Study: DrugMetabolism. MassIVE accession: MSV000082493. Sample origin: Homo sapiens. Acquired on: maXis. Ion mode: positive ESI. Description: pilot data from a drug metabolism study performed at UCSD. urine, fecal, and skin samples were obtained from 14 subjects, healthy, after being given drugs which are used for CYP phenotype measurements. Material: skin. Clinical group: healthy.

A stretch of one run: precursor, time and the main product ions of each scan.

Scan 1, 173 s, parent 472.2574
89.0537 4
133.0815 5
144.0733 2
166.0869 2
175.0909 1
177.1070 2
188.0999 3
210.1140 2
221.1362 1
232.1312 1
265.1392 1
276.1562 2
279.1400 1
283.1478 1
297.1414 1
461.2683 3
461.7647 2
462.2660 1
469.2490 9
469.7488 6
470.2497 3
472.2561 100

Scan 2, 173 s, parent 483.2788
89.0534 84
117.0840 5
133.0811 100
144.0731 46
164.1012 5
166.0871 79
175.0923 6
177.1092 57
178.1105 7
188.1009 53
199.1234 12
210.1133 32
221.1355 23
232.1268 24
254.1404 20
265.1635 7
276.1553 6
283.1553 5
480.2546 9
481.2321 9
481.2721 9
483.2779 19

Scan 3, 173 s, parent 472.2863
80.0482 11
87.0379 8
89.0538 71
102.0627 13
124.0767 23
131.0647 5
133.0818 100
134.0854 6
146.0895 11
155.0954 29
164.1027 5
168.1035 6
177.1093 64
199.1221 22
221.1373 20
243.1493 8
265.1626 9
469.2527 8
469.7469 6

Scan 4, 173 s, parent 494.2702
89.0534 3
133.0816 3
144.0729 2
151.0345 4
166.0853 3
169.0467 1
177.1087 2
185.0793 2
188.0998 3
210.1149 2
232.1268 2
254.1380 1
276.1530 1
295.0825 1
298.1639 1
313.0897 1
483.2786 3
483.7848 2
491.2613 12
491.7632 6
492.2622 2
494.2696 100

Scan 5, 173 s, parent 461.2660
87.0388 12
89.0537 100
90.0562 11
102.0624 18
131.0621 14
133.0808 97
143.1014 11
144.0743 53
155.0978 33
166.0867 36
177.1097 57
188.0992 78
210.1147 25
226.0572 11
227.1125 17
232.1271 30
233.0711 18
245.1478 15
261.1332 14
355.2185 11
409.2661 12
459.1929 11

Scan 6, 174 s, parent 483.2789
89.0532 98
117.0862 8
124.0759 6
133.0814 100
134.0836 7
144.0733 49
155.0959 10
166.0873 83
167.0916 6
177.1096 56
178.1131 6
188.1005 72
199.1259 9
210.1154 40
221.1357 24
232.1276 29
254.1412 21
265.1608 7
276.1535 7
283.1511 6
481.2740 18
483.2767 30

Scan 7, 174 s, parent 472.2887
80.0482 9
87.0384 9
89.0535 72
90.0572 5
102.0631 9
107.0638 6
124.0759 16
133.0817 100
134.0857 10
146.0919 9
155.0944 36
177.1094 66
178.1118 7
199.1223 28
210.1125 7
221.1363 29
235.0911 5
243.1479 14
265.1620 9
469.2627 14
469.7466 7
470.2747 8

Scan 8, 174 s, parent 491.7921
80.0484 13
89.0532 62
102.0616 17
124.0746 16
133.0814 100
144.0738 12
146.0896 10
155.0944 30
166.0873 5
177.1093 40
188.0999 11
199.1227 12
210.1116 5
221.1341 31
233.0800 5
243.1473 8
254.1392 11
281.1400 6
283.1523 8
483.2834 13
483.7784 7
489.2385 6

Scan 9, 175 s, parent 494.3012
80.0482 8
87.0378 7
89.0541 70
102.0619 11
124.0757 15
133.0816 100
146.0900 9
155.0961 31
164.1024 4
168.1030 4
177.1088 64
178.1125 5
199.1235 24
221.1364 27
239.1476 5
243.1524 9
265.1628 8
281.1346 5
283.1516 10
483.2786 5
491.2601 8
491.7637 4

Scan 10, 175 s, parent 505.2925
87.0385 10
89.0538 81
90.0565 7
124.0738 9
133.0820 100
144.0716 39
146.0891 9
155.0957 9
166.0871 53
177.1100 40
188.1010 47
199.1212 12
210.1139 41
221.1391 24
232.1280 31
233.0770 12
254.1402 16
265.1628 8
267.0536 8
293.1357 8
295.0474 13
313.0567 14

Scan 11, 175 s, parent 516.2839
89.0540 2
133.0815 3
144.0727 2
145.0465 1
149.0544 1
166.0876 3
177.1086 2
188.1010 2
193.1544 1
209.1539 1
210.1153 1
211.1667 2
232.1276 1
233.0762 1
307.1500 2
309.1678 1
505.2875 3
505.7972 1
513.2736 5
513.7780 5
514.2898 1
516.2831 100

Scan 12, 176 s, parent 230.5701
105.0280 100
106.0302 7
145.0116 17
149.0570 30
150.0598 21
160.9882 17
163.0238 19
178.9977 26
181.0359 8
197.0095 41
207.0533 24
215.0206 45
225.0616 18

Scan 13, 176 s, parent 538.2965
89.0527 2
133.0809 3
144.0747 2
151.0352 2
166.0867 2
169.0457 1
177.1091 2
188.0985 1
210.1147 1
221.1367 1
232.1292 2
254.1435 1
313.0883 1
330.1026 3
527.3060 4
527.8022 2
528.3044 1
535.2869 3
535.8066 3
536.3151 2
536.7903 1
538.2957 100

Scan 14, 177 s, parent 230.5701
105.0275 100
106.0305 7
145.0130 11
149.0554 31
150.0574 15
160.9880 19
163.0252 20
178.9979 27
181.0320 5
189.1142 5
197.0085 58
198.0135 6
207.0531 24
212.1005 4
215.0192 28
225.0618 15

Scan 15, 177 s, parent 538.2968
89.0541 25
102.0623 6
124.0755 7
133.0821 38
134.0852 3
144.0719 3
146.0911 5
155.0952 10
166.0856 4
177.1085 25
178.1128 4
188.1009 3
199.1221 8
210.1136 3
221.1371 11
230.0663 3
243.1517 6
527.3048 5
535.2861 7
535.8030 4
536.3187 3
538.2963 100

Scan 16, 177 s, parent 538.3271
80.0475 7
87.0379 8
89.0535 67
102.0619 12
111.0672 6
124.0758 23
133.0820 100
146.0913 13
151.0355 6
155.0950 24
175.0921 6
177.1085 79
188.1022 6
199.1215 31
221.1362 26
230.0663 6
233.0779 7
243.1503 19
527.3085 6
535.2846 10
535.7863 9
536.3035 5

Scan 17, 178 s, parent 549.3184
89.0535 24
133.0812 41
134.0852 4
144.0726 19
166.0876 18
177.1094 18
188.1024 16
199.1233 5
210.1143 12
221.1297 5
232.1277 15
233.0759 10
254.1395 8
265.1632 5
276.1595 6
337.1033 100
337.1649 5
338.1086 17
339.1086 5
546.2883 5
549.3253 6

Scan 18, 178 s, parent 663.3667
89.0548 4
133.0820 8
177.1090 7
219.1115 2
335.1838 5
337.1560 2
349.1851 2
351.1836 2
351.2138 5
367.2043 2
393.2100 2
481.2640 2
525.2823 2
568.2885 2
613.3502 2
652.3754 3
652.8826 4
653.3736 2
660.3572 9
660.8796 12
661.3585 6
663.3663 100

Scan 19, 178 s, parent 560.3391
87.0377 10
89.0536 64
102.0624 11
124.0776 13
133.0813 100
134.0852 7
155.0958 34
168.1029 7
175.0945 5
177.1098 89
199.1225 39
210.1140 5
221.1372 33
243.1519 18
265.1611 17
351.1769 13
351.2108 7
549.3116 5
549.8203 6
557.3024 10
557.8129 7
558.3260 10

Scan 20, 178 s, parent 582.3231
89.0540 2
133.0811 4
144.0736 2
166.0858 2
177.1086 2
188.1000 2
210.1141 2
221.1364 1
232.1300 1
254.1385 2
265.1635 1
267.1583 1
276.1568 1
337.1063 1
549.3097 1
571.3308 4
571.8335 2
579.3149 7
579.8421 5
580.3467 6
580.8140 1
582.3226 100

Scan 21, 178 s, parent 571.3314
89.0538 64
117.0867 9
133.0811 100
134.0882 7
144.0726 51
166.0868 55
177.1093 54
181.0460 10
188.0998 58
199.1186 8
210.1137 51
221.1356 36
232.1247 53
254.1433 31
276.1487 14
285.0707 8
365.1350 28
568.3027 10
568.8021 7
568.8511 8
569.3099 10
571.3300 31

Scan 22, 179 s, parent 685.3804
89.0539 5
131.0693 1
133.0811 7
149.0909 1
177.1086 3
181.0473 2
221.1309 1
351.1804 1
351.2148 2
367.2053 1
481.2629 1
569.3234 1
581.3196 1
613.3335 1
674.3909 7
674.8887 3
675.4000 1
682.3687 8
682.8940 8
683.2640 2
683.3956 9
685.3819 100

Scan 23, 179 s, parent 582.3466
80.0475 5
89.0534 53
102.0622 11
117.0868 6
124.0755 9
133.0814 100
134.0872 7
144.0720 5
146.0894 6
155.0955 25
168.1021 6
177.1089 75
188.0996 6
199.1233 20
221.1371 35
243.1507 18
265.1636 11
571.3323 12
571.8314 8
579.3151 13
579.8383 12
580.3473 17

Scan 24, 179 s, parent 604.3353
89.0537 3
133.0808 4
144.0749 3
166.0875 2
177.1090 2
188.0990 2
210.1147 1
221.1356 1
232.1268 2
254.1436 1
276.1574 1
283.1721 1
291.1270 1
335.1815 1
351.2160 1
593.3422 2
593.8467 1
594.3457 1
601.3261 5
601.8541 6
602.3539 5
604.3361 100

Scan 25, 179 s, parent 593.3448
89.0532 73
102.0607 9
133.0813 100
144.0723 51
166.0865 56
175.0955 9
177.1089 71
188.1011 73
199.1201 10
210.1138 45
221.1372 27
232.1259 36
254.1404 26
265.1619 14
276.1521 15
287.1460 11
337.1030 14
590.3125 23
590.8080 13
590.8683 8
591.3163 8
593.3425 23

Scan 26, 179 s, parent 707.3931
89.0540 3
133.0818 6
134.0854 1
145.0822 1
177.1091 1
214.1305 1
221.1395 1
335.1901 1
351.1884 1
352.1857 1
365.1533 1
367.2099 1
379.2082 2
391.2057 1
613.3284 2
696.4079 3
696.8983 3
697.4152 2
704.3879 8
704.8990 12
705.4112 6
707.3920 100

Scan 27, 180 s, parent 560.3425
89.0544 66
124.0759 15
131.0659 8
133.0809 100
146.0898 21
155.0956 20
175.0928 10
177.1077 59
199.1226 28
221.1365 37
233.0792 11
235.0909 10
243.1517 9
265.1673 10
283.1769 8
337.1014 23
347.1730 11
349.1601 15
351.1773 39
352.1804 12
557.2966 15
557.8065 9

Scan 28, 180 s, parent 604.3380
87.0383 2
89.0537 14
102.0633 3
124.0745 3
133.0819 22
155.0949 6
166.0856 3
177.1098 21
178.1134 2
188.1010 3
199.1220 7
210.1144 4
221.1345 8
243.1492 8
265.1628 5
351.1742 2
593.3420 5
593.8505 3
601.3275 6
601.8539 5
602.3543 6
604.3345 100

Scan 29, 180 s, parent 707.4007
89.0533 19
133.0452 2
133.0817 30
175.0933 3
177.1099 15
221.1347 4
239.1476 3
267.1673 2
365.1319 4
365.1933 3
393.1855 2
393.2124 2
439.2633 2
459.2855 2
547.3409 3
614.3556 2
696.3994 11
696.9018 3
704.3843 8
704.9103 6
705.3957 6
707.3934 100

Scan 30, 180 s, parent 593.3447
89.0541 56
133.0817 100
144.0751 48
155.0986 14
166.0881 36
177.1085 52
188.1029 26
210.1146 25
221.1375 26
232.1255 35
254.1432 23
276.1511 28
277.1006 15
283.1672 19
335.1803 20
337.1047 21
351.1901 15
365.1370 16
590.8649 15
591.2783 15
591.3246 19
593.3401 30

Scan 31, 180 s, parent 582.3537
80.0489 18
87.0384 16
89.0531 63
117.0842 10
133.0821 100
155.0944 20
175.1038 11
177.1075 65
199.1217 27
209.0844 10
221.1367 51
222.1442 14
240.1589 10
243.1491 25
265.1412 13
267.1577 12
309.1893 9
323.1501 10
337.1132 15
579.2997 16
579.3466 15
580.3552 16

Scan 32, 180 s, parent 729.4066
89.0532 4
133.0817 3
177.1077 3
197.0705 1
210.1153 2
351.1830 1
353.2229 1
357.2013 1
393.2056 1
481.2599 1
525.2969 2
569.3154 1
613.3406 1
709.3983 1
718.4142 5
718.9165 4
719.4224 2
726.3973 9
726.8451 1
726.9183 12
727.4237 8
729.4064 100

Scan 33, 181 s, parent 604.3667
89.0532 50
124.0752 16
133.0819 100
146.0899 29
155.0948 49
168.1046 12
177.1089 73
178.1126 12
190.1201 13
199.1228 30
221.1358 51
243.1515 27
265.1644 26
277.1028 36
283.1651 16
337.1016 17
351.2138 20
353.2172 15
593.3440 13
601.3326 12
601.8461 18
602.3522 13

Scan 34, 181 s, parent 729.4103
89.0536 11
101.0528 2
131.0635 2
133.0809 26
175.0979 2
177.1079 12
199.1208 3
215.1181 2
219.1275 2
221.1388 3
265.1603 3
283.1735 5
307.1699 2
327.1955 2
349.1783 2
657.3577 2
718.4122 6
718.9177 3
726.3939 8
726.9236 10
727.4273 8
729.4073 100

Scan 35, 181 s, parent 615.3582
89.0527 83
133.0430 20
133.0807 100
144.0732 63
166.0865 55
177.1077 71
188.1011 40
210.1137 37
221.1383 43
232.1262 34
254.1386 23
276.1482 23
277.1009 20
283.1697 62
305.1359 32
349.1929 21
417.1558 20
612.3320 21
612.8288 24
613.2281 20
613.3494 42
615.3615 48

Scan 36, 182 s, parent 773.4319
89.0535 2
133.0824 3
165.0900 1
177.1121 2
269.1547 1
335.1843 1
437.2446 1
569.3144 1
613.3403 2
625.3392 1
657.3632 1
701.3947 1
713.3923 1
740.4252 1
760.9547 1
762.4389 2
762.9437 2
763.4553 1
770.4271 5
770.9548 12
771.4548 8
773.4327 100

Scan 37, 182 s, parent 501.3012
80.0481 10
87.0378 11
89.0537 87
101.0516 5
102.0631 10
117.0812 5
124.0760 18
131.0647 8
133.0822 100
134.0832 6
145.0812 7
146.0914 5
155.0954 16
166.0844 6
177.1096 56
178.1145 6
189.1122 5
199.1216 7
221.1361 13
233.0757 5
283.1723 6
459.2833 6

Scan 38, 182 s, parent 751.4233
89.0536 16
131.0684 2
133.0823 27
145.0859 3
155.0954 3
175.0939 4
177.1089 12
221.1349 7
239.1406 2
263.1316 2
265.1511 3
291.1583 2
327.1945 2
351.2117 3
353.2217 2
423.2328 3
740.4266 3
748.4030 3
748.9333 12
749.4427 7
749.9159 3
751.4174 100

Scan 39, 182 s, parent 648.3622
89.0541 14
124.0760 6
133.0816 20
146.0887 3
155.0943 5
166.0860 5
177.1107 19
199.1210 9
219.1263 3
221.1409 9
232.1329 2
243.1519 5
265.1647 5
335.1850 4
337.1022 25
443.1881 3
637.3734 4
637.8757 5
645.3467 2
645.8813 13
646.3822 8
648.3602 100

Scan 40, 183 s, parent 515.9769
80.0482 7
87.0382 6
89.0537 72
90.0565 5
101.0542 10
102.0625 12
124.0764 11
131.0659 6
133.0817 100
145.0831 6
146.0894 5
155.0946 17
166.0872 7
177.1093 50
178.1131 5
188.1003 5
189.1092 5
199.1231 10
221.1361 15
309.1914 4

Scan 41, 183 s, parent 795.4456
89.0556 1
131.0789 1
133.0829 3
177.1085 3
221.1351 1
291.1576 1
313.1730 1
409.2458 1
437.2359 1
569.3176 1
597.3438 1
613.3315 1
657.3643 1
669.3742 1
701.3965 1
782.9800 1
784.4583 2
784.9594 3
792.4357 6
792.9602 12
793.4658 15
795.4431 100

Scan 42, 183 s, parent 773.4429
89.0526 13
109.0588 2
133.0812 14
134.0843 2
169.0835 2
177.1068 8
237.1289 2
263.1624 2
265.1637 3
309.1880 2
317.1783 2
346.2531 2
349.1854 2
415.2573 3
435.2386 2
525.2905 2
619.1257 2
762.4388 4
770.4254 6
770.9521 14
771.4524 5
773.4323 100

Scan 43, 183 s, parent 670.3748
89.0540 12
113.0533 3
117.0858 3
124.0770 3
133.0809 15
155.0935 3
158.1041 3
175.0803 3
177.1102 14
221.1400 7
243.1473 4
309.1990 3
316.1133 3
353.1785 3
353.2036 3
361.2479 3
379.2090 3
457.1646 3
667.3502 6
667.8981 12
668.3890 6
670.3737 100

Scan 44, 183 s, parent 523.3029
80.0472 8
89.0537 94
103.0703 8
131.0661 13
133.0813 100
144.0735 18
145.0796 12
155.0954 16
166.0844 12
177.1085 71
188.1015 16
199.1252 10
221.1385 13
276.1542 8
295.1509 11
316.1154 24
393.2089 10
437.2389 10
481.2591 14
493.2602 10
521.2808 88
521.6108 36

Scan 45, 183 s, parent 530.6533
80.0479 6
87.0379 8
89.0539 63
101.0534 7
102.0612 6
111.0683 4
124.0757 4
133.0814 100
134.0854 6
144.0743 4
145.0821 6
146.0906 7
155.0956 13
166.0845 5
177.1091 47
199.1219 9
221.1362 15
243.1514 5

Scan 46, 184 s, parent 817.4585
89.0523 1
109.0580 1
133.0830 2
177.0876 1
177.1137 1
188.1030 1
210.1113 1
297.1710 1
375.1937 1
391.2106 1
407.1945 1
613.3337 1
657.3535 1
701.3801 1
764.2684 1
806.4711 1
806.9658 2
807.4673 2
814.4409 4
814.9756 17
815.4799 11
817.4579 100

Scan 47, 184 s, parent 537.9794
87.0392 11
89.0536 81
101.0517 10
124.0765 12
131.0672 10
133.0811 100
144.0720 29
145.0822 11
146.0914 12
166.0883 22
177.1087 68
188.1006 27
189.1063 10
199.1233 10
221.1347 20
254.1372 14
337.1033 11
525.2831 14
535.2543 13
535.2888 28
535.9543 84
536.2896 75

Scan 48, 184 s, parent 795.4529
89.0537 7
101.0544 3
133.0796 12
158.1096 3
175.0965 3
177.1050 7
221.1364 4
265.1665 3
289.1780 3
302.1890 3
351.2111 3
435.2382 3
437.2285 3
451.2338 3
451.2672 3
453.2690 3
465.2314 3
784.4559 4
792.4369 10
792.9674 11
793.4717 11
795.4451 100

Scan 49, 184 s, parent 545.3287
80.0484 6
87.0381 9
89.0538 75
101.0536 8
102.0626 11
124.0757 13
131.0670 6
133.0817 100
144.0734 7
145.0817 6
155.0960 22
175.0932 6
177.1089 65
188.1016 6
199.1217 12
221.1364 19
243.1553 5
265.1626 5
327.2028 5
337.1036 29
338.1063 6
503.3083 5

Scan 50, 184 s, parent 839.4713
89.0542 4
133.0800 6
177.1096 2
284.1708 2
309.1644 2
317.1754 2
410.1889 1
439.2717 1
449.2466 2
459.2841 2
481.2695 1
510.2877 1
569.3117 2
614.3395 1
657.3732 2
757.4081 1
828.4881 2
828.9974 3
836.4665 9
836.9843 12
837.4919 12
839.4724 100

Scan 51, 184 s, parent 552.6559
87.0378 16
89.0534 58
102.0615 6
133.0817 100
155.0956 8
166.0856 16
175.0968 6
177.1084 51
188.0998 9
199.1228 13
210.1136 10
221.1387 9
295.1586 6
337.1073 9
349.1808 11
437.2404 6
481.2635 9
525.2924 18
549.2990 7
550.2889 6
550.6263 62
550.9617 22

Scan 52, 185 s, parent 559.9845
80.0479 7
87.0377 8
89.0535 65
101.0551 5
102.0628 7
124.0770 11
131.0651 6
133.0810 100
134.0857 5
144.0728 6
145.0821 8
146.0877 5
155.0968 13
166.0898 7
175.0944 5
177.1096 54
188.1003 9
199.1231 11
221.1362 22
243.1504 8
265.1621 8
337.1016 7

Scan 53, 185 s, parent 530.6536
87.0373 18
89.0528 100
101.0567 9
124.0727 22
131.0672 9
133.0798 95
134.0889 11
142.0923 12
144.0733 11
146.0910 17
149.0597 9
155.0962 9
168.1040 9
175.0958 10
177.1080 82
199.1234 17
221.1382 25
233.0780 18
265.1621 10
287.1788 9
309.1864 9
325.1347 11

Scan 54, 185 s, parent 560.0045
87.0385 13
89.0535 79
90.0580 5
101.0538 8
102.0620 8
124.0757 9
131.0661 8
133.0816 100
145.0817 9
146.0886 7
155.0965 28
168.1059 5
175.0917 6
177.1095 68
199.1205 14
221.1374 26
243.1519 10
283.1713 5
327.1983 5
337.1024 6
349.1643 5
503.3113 8

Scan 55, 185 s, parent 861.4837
131.0686 1
133.0821 6
177.1069 1
183.1050 1
297.1988 1
299.1915 1
321.6967 1
341.2068 2
397.1766 2
435.2256 3
463.2736 1
659.9805 1
718.1662 2
735.7479 1
839.3075 1
850.4904 2
851.0049 3
858.4675 2
859.0025 10
859.4547 2
859.5092 7
861.4852 100

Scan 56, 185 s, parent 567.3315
87.0391 12
89.0539 64
102.0606 12
133.0804 100
144.0737 12
145.0817 9
155.0955 11
166.0870 14
167.0698 9
177.1097 51
188.1003 8
210.1117 15
219.1186 12
221.1371 25
338.1084 13
359.1464 8
437.2365 18
481.2692 11
564.2898 12
565.3046 95
565.3664 32
565.6404 56

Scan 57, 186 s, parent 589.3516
87.0368 12
89.0535 66
101.0544 5
102.0599 5
124.0779 9
131.0650 10
133.0814 100
144.0725 9
145.0810 13
146.0886 9
155.0953 20
166.0850 7
175.0928 5
177.1095 67
188.1023 9
199.1239 18
210.1130 8
221.1363 21
243.1527 11
283.1744 8
371.2278 5
547.3242 5

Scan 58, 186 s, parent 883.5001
81.0267 4
125.0545 3
133.0806 4
175.1000 4
177.1093 9
187.1024 3
193.1219 3
205.1190 3
247.1277 3
453.2885 3
471.3191 3
525.2921 3
583.3193 3
810.4755 3
861.0220 3
865.0083 3
872.5149 5
873.0162 3
880.4967 3
880.9982 9
881.5295 13
883.4980 100

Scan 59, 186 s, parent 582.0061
89.0535 62
102.0622 12
124.0762 12
133.0812 100
134.0856 11
144.0776 14
155.0970 16
166.0858 13
177.1109 42
188.0984 34
199.1305 10
221.1326 9
265.1628 13
267.1549 24
329.1380 11
337.1016 22
525.2956 11
579.2344 10
579.2671 12
579.3428 48
579.9794 34
580.3166 45

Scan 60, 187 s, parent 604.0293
87.0375 13
89.0531 76
101.0546 11
102.0611 7
124.0773 6
131.0667 8
133.0815 100
134.0849 7
144.0733 8
145.0829 9
146.0901 8
155.0963 23
166.0876 6
175.0891 5
177.1082 69
189.1100 8
199.1230 23
221.1369 32
232.1291 6
243.1494 6
327.2013 8
602.3323 6

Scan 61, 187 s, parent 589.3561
89.0532 64
97.0594 5
101.0545 5
117.0859 6
131.0634 6
133.0814 100
134.0865 6
145.0791 7
155.0945 17
166.0874 6
168.1040 10
175.0951 7
177.1103 50
188.1016 12
199.1235 16
214.1301 5
221.1358 20
243.1471 11
265.1483 7
265.1674 7
309.1935 5
587.2950 8

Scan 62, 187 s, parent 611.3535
87.0380 12
89.0534 55
124.0757 9
133.0818 100
144.0703 14
166.0869 30
177.1088 54
188.1031 12
199.1192 9
221.1378 25
222.1426 11
232.1252 17
265.1621 11
309.1933 16
349.1870 9
365.1367 14
441.1524 11
525.2801 10
538.2991 11
569.3146 11
609.3302 72
609.6688 50

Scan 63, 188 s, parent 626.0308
89.0537 13
133.0808 19
177.1087 10
622.0313 28
623.0312 100
624.0225 15
624.3415 6
